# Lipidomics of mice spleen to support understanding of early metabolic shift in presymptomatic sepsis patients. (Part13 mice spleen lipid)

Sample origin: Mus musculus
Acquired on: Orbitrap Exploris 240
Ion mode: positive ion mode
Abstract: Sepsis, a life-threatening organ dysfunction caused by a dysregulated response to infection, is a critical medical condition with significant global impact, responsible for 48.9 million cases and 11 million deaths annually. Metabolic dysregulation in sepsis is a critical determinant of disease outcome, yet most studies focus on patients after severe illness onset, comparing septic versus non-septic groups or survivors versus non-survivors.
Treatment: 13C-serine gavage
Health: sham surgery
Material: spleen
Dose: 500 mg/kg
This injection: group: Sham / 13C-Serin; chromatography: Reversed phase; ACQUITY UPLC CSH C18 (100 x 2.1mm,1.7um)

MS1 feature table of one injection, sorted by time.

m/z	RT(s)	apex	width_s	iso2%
819.172	381	8.1e5	6	59
804.551	381	5.3e5	7	-
857.128	381	3.3e5	5	87
842.154	381	2.9e5	5	-
878.241	381	2.9e5	3	-
843.153	381	2.6e5	7	-
866.523	381	2.3e5	5	-
514.395	381	1.7e5	35	-
810.529	381	1.6e5	9	-
768.551	382	8.8e5	7	16
841.154	382	3.2e5	5	-
801.162	382	2.4e5	5	69
810.601	382	2.0e5	7	-
969.260	382	2.6e5	8	-
986.215	382	2.6e5	12	-
786.528	382	2.4e5	8	-
868.228	382	1.8e5	6	-
988.215	384	2.4e5	11	-
714.507	384	2.3e5	7	-
987.216	384	2.2e5	12	-
450.431	386	1.0e6	6	5
654.247	387	2.0e5	7	51
522.150	388	1.3e6	7	30
628.216	388	8.7e5	9	15
894.259	388	2.2e5	15	-
760.201	389	9.4e5	6	64
560.903	389	3.2e5	9	-
892.259	390	3.2e5	7	-
736.543	390	3.7e5	5	-
893.259	390	3.4e5	7	-
810.602	390	2.8e5	3	-
888.595	390	2.4e5	9	-
779.232	390	2.4e5	20	-
670.240	390	2.0e5	11	-
716.437	390	2.0e5	12	-
600.468	390	1.8e5	38	-
304.300	391	2.8e5	65	-
593.158	391	2.6e5	5	-
753.058	391	1.7e5	3	-
459.361	392	2.0e5	8	-
327.201	392	1.9e5	16	-
452.394	392	1.9e5	20	-
651.145	393	1.6e6	7	51
716.229	393	8.9e5	7	57
689.184	393	6.8e5	6	-
475.003	393	5.1e5	6	39
791.122	393	1.9e5	5	-
748.218	393	1.7e5	7	-
746.220	393	1.7e5	6	-
728.230	393	1.2e6	7	-
203.086	393	5.0e5	8	-
239.149	393	2.2e5	47	-
368.425	393	2.1e5	20	-
396.332	393	2.0e5	8	-
463.131	393	2.0e5	5	-
747.219	393	1.9e5	6	-
563.074	394	1.5e6	6	35
769.140	394	5.1e5	6	52
655.195	394	4.9e5	6	62
572.437	394	1.6e5	38	-
792.576	395	1.4e6	8	-
579.106	395	1.1e6	7	-
580.106	395	7.2e5	6	39
738.507	395	7.0e5	8	-
871.569	395	6.5e5	10	-
612.163	395	3.2e5	8	-
684.203	395	2.8e5	8	-
473.377	395	2.4e5	5	-
774.252	395	2.3e5	6	-
528.410	395	2.3e5	11	-
775.548	395	6.9e5	10	-
376.396	395	6.2e5	4	-
339.289	395	5.4e5	5	-
786.529	395	2.6e5	11	-
736.242	395	2.3e5	8	-
845.120	395	2.2e5	5	-
835.595	395	2.0e5	10	-
814.540	396	3.2e5	12	-
727.234	396	2.2e5	8	-
794.570	397	1.4e6	9	-
798.527	397	9.6e5	6	-
796.579	397	4.1e5	9	-
741.559	397	3.3e5	6	-
780.510	397	2.8e5	7	-
836.544	397	2.6e5	9	-
569.541	397	2.4e5	6	-
801.538	397	1.7e5	4	-
255.944	397	1.6e5	11	-
882.601	397	1.7e6	6	17
912.197	397	1.2e6	22	75
772.548	397	4.5e5	7	-
734.569	397	2.6e5	5	-
786.603	397	2.1e5	5	-
386.378	397	2.0e5	6	-
956.236	397	2.0e5	5	-
897.585	397	1.8e5	6	-
730.537	398	1.4e6	8	15
214.918	398	3.8e5	7	-
842.591	398	2.8e5	9	-
797.530	398	2.4e5	13	-
502.293	398	2.0e5	3	-
978.760	398	1.8e5	15	-
812.544	399	4.7e5	9	-
371.241	399	4.4e5	13	-
331.248	399	3.3e5	8	-
338.342	399	2.4e5	5	-
815.545	399	1.9e5	8	-
795.573	399	7.1e5	8	-
858.600	399	6.7e5	7	-
824.543	399	4.9e5	6	-
770.531	399	2.9e5	5	-
746.513	399	2.9e5	7	-
769.554	399	1.8e5	9	-
762.507	400	1.9e6	5	-
798.566	400	6.8e5	6	-
780.554	400	5.5e5	8	-
706.539	400	4.8e5	6	-
718.537	400	3.4e5	7	-
440.332	400	3.1e5	3	-
714.506	400	3.0e5	10	-
439.997	400	2.2e5	7	-
391.778	400	1.9e5	3	-
627.534	400	1.7e5	7	-
371.264	401	2.0e6	4	-
904.591	401	1.1e6	6	19
716.559	401	1.0e6	7	-
696.497	401	5.1e5	6	-
1001.269	401	3.2e5	7	-
887.564	401	2.8e5	6	-
909.549	401	2.6e5	3	-
731.037	401	2.5e5	7	-
785.580	401	2.0e5	9	-
383.331	401	1.7e5	7	-
625.519	401	1.6e5	5	-
659.491	401	4.3e5	8	-
1002.267	401	3.9e5	5	-
986.217	401	2.1e5	8	72
860.607	401	1.8e5	5	-
694.516	401	1.7e5	8	-
722.548	402	1.2e6	4	-
730.031	402	3.1e5	3	-
704.514	403	5.3e5	5	-
1000.269	403	3.5e5	7	-
203.081	403	3.0e5	9	-
804.489	403	2.5e5	20	-
520.333	403	1.9e5	26	-
772.400	403	1.6e5	6	-
361.366	403	1.6e5	9	-
1406.143	403	6.8e5	4	60
892.541	403	1.9e5	28	-
1003.267	403	1.8e5	7	-
741.527	404	9.6e5	9	15
787.527	404	7.0e5	8	-
841.526	404	3.8e5	4	-
685.563	404	2.1e5	3	-
928.591	405	9.8e5	5	19
802.492	405	3.5e5	6	-
840.197	405	2.7e5	6	-
911.564	405	2.0e5	5	-
860.451	405	1.7e5	4	-
823.524	405	1.7e5	7	-
837.200	405	9.3e5	7	43
793.544	405	1.9e5	6	-
855.514	405	1.7e5	7	-
836.199	406	1.1e6	7	-
864.229	406	6.5e5	3	54
520.225	406	3.0e5	7	-
779.231	406	1.6e5	28	-
844.525	407	4.0e5	7	28
892.258	407	3.2e5	6	58
801.162	407	2.2e5	6	69
878.242	407	1.8e5	5	-
879.241	407	1.7e5	5	-
828.551	407	1.7e6	8	19
640.231	407	8.0e5	7	48
790.577	408	2.2e5	13	-
740.522	409	9.5e5	9	-
890.523	409	2.4e5	7	-
940.228	411	6.0e5	11	-
770.570	411	4.4e5	11	-
943.229	411	2.5e5	13	32
968.259	411	5.6e5	10	70
910.218	411	3.5e5	16	-
954.245	411	2.3e5	11	84
772.528	412	1.0e6	7	-
942.228	413	4.0e5	13	-
728.520	413	4.9e5	9	-
1165.138	414	1.6e5	7	63
415.212	416	3.6e5	5	-
760.200	417	3.6e5	7	60
680.480	417	2.4e5	7	-
812.543	418	2.9e5	8	22
1001.270	418	1.7e5	9	-
379.014	418	7.8e5	5	-
986.216	420	3.8e5	12	84
760.628	420	2.7e5	8	-
790.538	420	1.8e5	9	-
1042.279	420	1.8e5	11	95
1000.269	420	1.6e5	9	-
737.641	420	2.9e5	8	-
854.570	420	2.2e5	11	-
874.492	422	4.5e5	7	19
896.473	422	2.1e5	9	21
858.525	423	6.9e5	9	22
880.508	423	1.8e5	9	-
729.590	424	5.8e5	9	-
686.219	424	8.7e5	10	53
662.232	425	1.6e5	8	-
858.601	426	2.1e6	8	17
800.322	430	1.0e6	7	-
668.178	430	7.6e5	7	-
766.574	430	4.7e5	14	-
359.029	430	2.6e5	7	-
438.379	430	2.1e5	52	-
767.731	430	2.0e5	7	-
789.308	430	2.0e5	7	-
818.276	430	1.8e5	9	-
758.277	430	1.7e5	7	-
667.176	430	1.0e6	7	-
786.311	430	9.3e5	5	51
802.323	430	6.0e5	7	30
669.176	430	5.8e5	6	-
816.506	430	2.8e5	8	-
355.070	430	2.6e5	7	-
777.287	430	1.9e5	6	-
354.285	430	1.8e5	24	-
604.370	430	1.7e5	9	-
790.248	431	7.1e5	7	55
771.273	431	4.6e5	5	-
785.286	431	4.5e5	6	-
765.192	431	4.0e5	7	-
429.089	431	2.9e5	7	-
609.326	431	2.7e5	6	-
427.252	431	2.6e5	8	-
512.415	431	2.2e5	12	-
299.062	431	2.2e5	8	-
774.291	432	2.1e6	7	22
816.263	432	2.0e5	7	-
760.200	432	1.8e6	7	51
801.324	432	8.4e5	7	-
836.199	432	4.7e5	9	67
750.217	432	2.5e5	7	-
759.278	432	2.0e5	7	-
940.231	432	2.0e5	4	-
1210.810	432	1.8e5	9	-
865.231	432	1.8e5	7	-
396.332	432	1.7e5	3	-
454.462	433	4.5e5	6	-
818.604	433	3.6e5	11	-
817.267	433	2.0e5	5	-
994.504	433	1.7e5	4	-
931.529	434	3.5e5	6	-
912.206	434	2.2e5	4	-
910.218	434	1.8e5	3	-
371.240	434	4.4e5	26	-
738.508	434	4.4e5	7	-
570.457	434	2.4e5	61	-
914.199	434	2.4e5	4	-
848.517	434	2.1e5	14	-
558.420	434	2.1e5	4	-
968.262	434	1.9e5	5	-
969.260	434	1.9e5	4	-
909.546	435	2.0e6	8	18
754.536	436	2.0e6	16	-
925.513	436	1.3e6	7	-
932.621	436	7.1e5	5	-
911.221	436	2.3e5	4	-
440.358	436	2.2e5	32	-
932.531	436	2.1e5	3	-
742.577	436	5.8e5	8	-
993.499	437	4.0e5	6	-
880.584	438	2.7e5	5	-
755.537	438	9.4e5	17	-
762.530	438	8.5e5	10	-
410.762	438	7.5e5	8	-
841.623	438	7.2e5	7	-
1192.827	438	4.8e5	7	-
840.625	438	4.5e5	10	-
793.556	438	4.1e5	7	-
855.660	438	3.9e5	9	-
227.450	438	3.7e5	7	-
862.507	438	3.5e5	6	-
468.389	438	3.3e5	16	-
743.579	438	3.2e5	6	-
228.105	438	2.5e5	54	-
856.489	438	2.3e5	7	-
866.524	439	1.2e6	8	25
872.539	439	7.6e5	8	-
729.589	439	4.5e5	7	-
1219.335	439	3.2e5	7	-
1184.332	439	3.0e5	5	-
704.521	439	2.4e5	11	-
475.741	439	2.2e5	10	-
785.529	439	2.2e5	6	-
801.544	439	1.1e6	5	-
794.060	439	8.5e5	5	-
786.505	439	8.4e5	8	-
770.511	439	6.7e5	11	-
783.450	439	4.8e5	8	-
781.553	439	4.3e5	7	-
941.543	439	3.3e5	8	-
765.481	439	3.1e5	6	-
556.442	439	2.8e5	10	-
967.529	439	2.2e5	7	-
203.086	440	1.3e6	8	-
805.051	440	7.5e5	7	-
411.264	440	5.5e5	8	-
763.530	440	4.8e5	8	-
1193.329	440	4.4e5	3	-
856.662	440	4.3e5	4	-
934.511	440	4.1e5	9	-
837.607	440	3.5e5	6	-
842.624	440	3.3e5	8	-
888.514	440	2.7e5	7	-
930.608	441	7.4e5	9	-
769.594	441	6.8e5	9	-
802.549	441	5.4e5	7	-
938.530	441	4.6e5	7	-
517.885	441	4.5e5	5	-
794.561	441	3.7e5	7	-
1218.327	441	3.2e5	5	-
802.473	441	2.9e5	3	-
432.280	441	2.7e5	45	-
966.528	441	4.9e5	7	-
862.289	441	4.7e5	6	-
344.228	441	2.0e5	6	-
470.369	441	1.8e5	10	-
723.516	442	2.8e5	7	-
796.582	442	2.1e5	5	-
768.591	443	1.3e6	8	-
452.395	443	1.6e5	9	-
936.570	444	2.0e5	3	-
722.513	445	6.0e5	8	-
476.306	445	2.1e5	12	-
558.421	445	1.7e5	10	-
540.535	447	2.1e5	6	-
659.528	447	9.0e5	7	13
680.480	447	4.5e5	7	-
570.458	447	1.8e5	14	-
350.892	447	1.8e5	8	-
631.497	447	1.7e5	6	-
652.449	447	1.6e5	4	-
586.439	448	5.8e5	7	-
628.194	449	1.9e5	9	-
368.389	449	1.8e5	5	-
766.561	450	1.0e6	8	-
893.257	450	3.6e5	6	-
789.233	450	2.5e5	6	-
816.263	451	1.9e6	6	61
558.486	451	5.6e5	7	-
892.539	451	4.0e5	18	-
754.575	451	3.9e5	8	-
331.248	451	1.8e5	6	-
817.193	451	2.1e6	7	65
857.185	451	1.6e6	7	72
873.160	451	1.6e6	6	71
864.229	451	8.2e5	6	-
774.543	451	4.6e5	9	-
865.651	451	2.9e5	7	-
912.199	451	2.8e5	8	-
892.260	451	2.8e5	5	-
863.564	451	2.4e5	5	-
857.129	451	2.3e5	4	-
914.196	451	2.0e5	7	-
225.131	451	1.8e5	10	-
536.504	452	1.2e6	6	-
879.245	452	7.5e5	7	-
865.231	452	7.3e5	5	-
518.493	452	7.0e5	7	-
878.243	452	7.0e5	6	-
866.236	452	7.0e5	6	54
577.519	452	4.2e5	8	-
819.609	452	4.0e5	8	-
821.180	452	4.0e5	6	-
850.491	452	3.5e5	8	-
788.233	452	3.5e5	7	-
609.593	452	2.8e5	7	-
727.572	452	2.7e5	8	-
834.220	452	1.8e5	5	-
574.460	452	1.7e5	5	-
688.216	453	7.1e5	8	-
834.529	453	6.5e5	9	-
880.590	453	5.4e5	10	-
350.254	453	2.3e5	18	-
703.214	453	2.2e5	14	-
445.120	453	1.8e5	6	-
878.157	453	1.8e5	6	-
603.535	453	1.7e5	5	-
846.540	453	1.1e6	8	-
687.219	453	8.9e5	8	-
239.149	453	2.8e5	9	-
913.198	453	2.6e5	5	-
424.271	453	2.0e5	6	-
686.219	454	1.2e6	10	-
818.606	454	8.9e5	8	-
738.529	454	5.6e5	8	-
793.549	454	3.3e5	12	-
833.582	454	2.2e5	6	-
440.358	454	1.9e5	18	-
722.553	454	1.9e6	7	33
